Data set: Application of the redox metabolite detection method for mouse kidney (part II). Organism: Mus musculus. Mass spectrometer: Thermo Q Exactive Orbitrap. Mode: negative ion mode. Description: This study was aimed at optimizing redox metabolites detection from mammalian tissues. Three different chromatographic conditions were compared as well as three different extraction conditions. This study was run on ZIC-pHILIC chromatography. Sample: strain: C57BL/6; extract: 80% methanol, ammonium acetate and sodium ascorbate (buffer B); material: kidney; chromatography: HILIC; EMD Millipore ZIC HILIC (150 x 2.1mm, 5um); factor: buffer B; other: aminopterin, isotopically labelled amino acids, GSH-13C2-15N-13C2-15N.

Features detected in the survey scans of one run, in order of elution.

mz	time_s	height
153.092	128	1.3e5
240.169	128	1.2e5
422.328	128	1.2e5
482.315	128	1.1e5
167.038	128	1.0e5
274.112	128	9.6e4
117.056	128	9.5e4
222.113	128	8.8e4
407.221	128	8.6e4
221.082	128	8.3e4
372.197	128	8.3e4
387.254	128	8.0e4
642.489	128	7.7e4
233.996	128	6.7e4
579.313	128	6.7e4
259.112	130	5.1e5
431.218	130	2.0e5
173.118	130	1.4e5
163.113	130	1.2e5
290.143	130	9.5e4
468.250	130	9.5e4
297.171	130	8.2e4
182.010	130	8.2e4
244.985	130	8.1e4
453.263	130	7.3e4
556.372	131	9.0e4
301.158	131	2.7e5
578.310	131	2.0e5
395.257	131	1.9e5
290.117	131	1.8e5
127.113	131	1.7e5
343.192	131	1.7e5
233.075	131	1.5e5
210.114	131	1.3e5
495.329	131	1.3e5
438.299	131	1.2e5
250.064	131	1.2e5
201.113	131	1.1e5
171.066	131	1.0e5
528.294	131	1.0e5
333.008	131	9.9e4
221.155	131	9.0e4
213.186	131	8.3e4
223.134	131	6.8e4
270.080	131	6.8e4
270.062	132	2.2e5
412.117	132	1.6e5
197.987	133	1.6e5
200.075	133	1.1e5
238.036	133	1.1e5
432.297	133	9.9e4
131.035	133	8.0e4
405.620	133	7.9e4
105.019	133	7.3e4
303.138	133	7.3e4
285.025	134	1.6e5
242.140	134	4.6e5
141.092	134	2.9e5
229.145	134	1.7e5
132.929	134	1.5e5
286.166	134	9.9e4
369.215	134	9.2e4
373.151	134	8.3e4
369.313	134	7.1e4
361.202	135	5.5e5
207.058	136	6.0e5
796.567	136	1.5e5
102.056	136	1.2e5
639.399	136	1.0e5
125.097	136	8.6e4
199.098	136	7.9e4
277.156	137	3.1e5
245.096	137	1.3e5
313.120	137	4.3e5
341.281	137	3.3e5
359.187	137	2.3e5
256.155	137	2.2e5
259.046	137	2.0e5
320.151	137	1.8e5
188.075	137	1.5e5
347.062	137	1.1e5
225.113	137	1.1e5
305.161	137	9.0e4
391.286	137	9.0e4
196.098	137	8.2e4
260.132	137	7.9e4
96.985	137	7.7e4
243.081	137	7.5e4
145.123	137	7.4e4
135.045	137	7.0e4
94.734	137	7.0e4
246.992	138	6.3e5
398.102	139	3.6e5
159.103	139	2.6e5
254.140	139	2.5e5
252.080	139	1.6e5
199.134	139	1.4e5
227.129	139	9.9e4
276.127	140	8.5e4
243.171	140	6.2e5
136.040	140	2.5e5
228.160	140	1.8e5
289.057	141	6.7e4
228.051	141	3.8e5
188.039	141	3.8e5
184.098	141	2.7e5
262.057	141	2.3e5
229.035	141	1.5e5
242.013	141	1.0e5
279.081	141	9.1e4
149.995	141	7.7e4
218.049	141	7.1e4
268.155	143	2.2e5
216.051	143	6.4e5
162.097	143	5.2e5
325.202	143	3.4e5
214.036	143	2.7e5
185.028	143	2.0e5
156.030	143	1.6e5
264.018	143	1.1e5
238.128	143	9.5e4
216.070	144	3.7e5
360.239	144	3.4e5
212.020	144	2.7e5
214.054	144	2.4e5
391.604	144	2.1e5
333.047	144	2.0e5
178.051	144	1.9e5
365.234	144	1.8e5
236.042	144	1.6e5
127.077	144	1.3e5
251.086	144	1.2e5
333.113	144	1.1e5
184.025	144	1.1e5
170.028	144	1.0e5
243.044	144	1.0e5
415.235	144	9.9e4
287.041	144	9.8e4
363.218	144	9.7e4
182.989	144	9.5e4
272.096	144	9.3e4
261.128	144	9.1e4
140.072	144	9.1e4
313.250	144	8.1e4
315.182	144	8.1e4
321.095	144	7.7e4
642.489	144	7.1e4
271.155	144	6.7e4
263.140	146	1.3e5
347.223	146	6.9e4
278.107	146	6.8e4
255.160	146	5.9e5
157.087	146	4.2e5
228.124	146	3.8e5
241.035	146	3.5e5
182.046	146	3.1e5
174.059	146	3.0e5
227.165	146	2.8e5
398.138	146	2.7e5
401.219	146	2.5e5
183.103	146	2.4e5
303.036	146	2.0e5
231.081	146	1.9e5
433.209	146	1.7e5
226.036	146	1.6e5
162.023	146	1.5e5
440.110	146	1.4e5
132.049	146	1.4e5
524.657	146	1.4e5
345.208	146	1.3e5
239.997	146	1.3e5
298.057	146	1.3e5
199.098	146	1.2e5
74.025	146	1.2e5
314.441	146	1.2e5
301.158	146	1.2e5
329.668	146	1.2e5
187.025	146	1.1e5
111.045	146	9.8e4
240.124	146	9.1e4
196.025	146	8.9e4
281.140	146	7.6e4
376.226	146	7.6e4
345.120	146	7.3e4
301.120	146	7.1e4
286.112	146	6.9e4
525.161	147	4.9e5
242.140	147	4.1e5
513.161	147	2.4e5
273.092	147	1.8e5
419.617	147	1.6e5
273.128	147	1.4e5
273.171	147	1.3e5
246.080	147	1.2e5
314.107	147	1.1e5
415.198	147	9.4e4
381.048	147	7.5e4
513.665	147	5.5e5
501.665	147	5.3e5
149.061	147	5.0e5
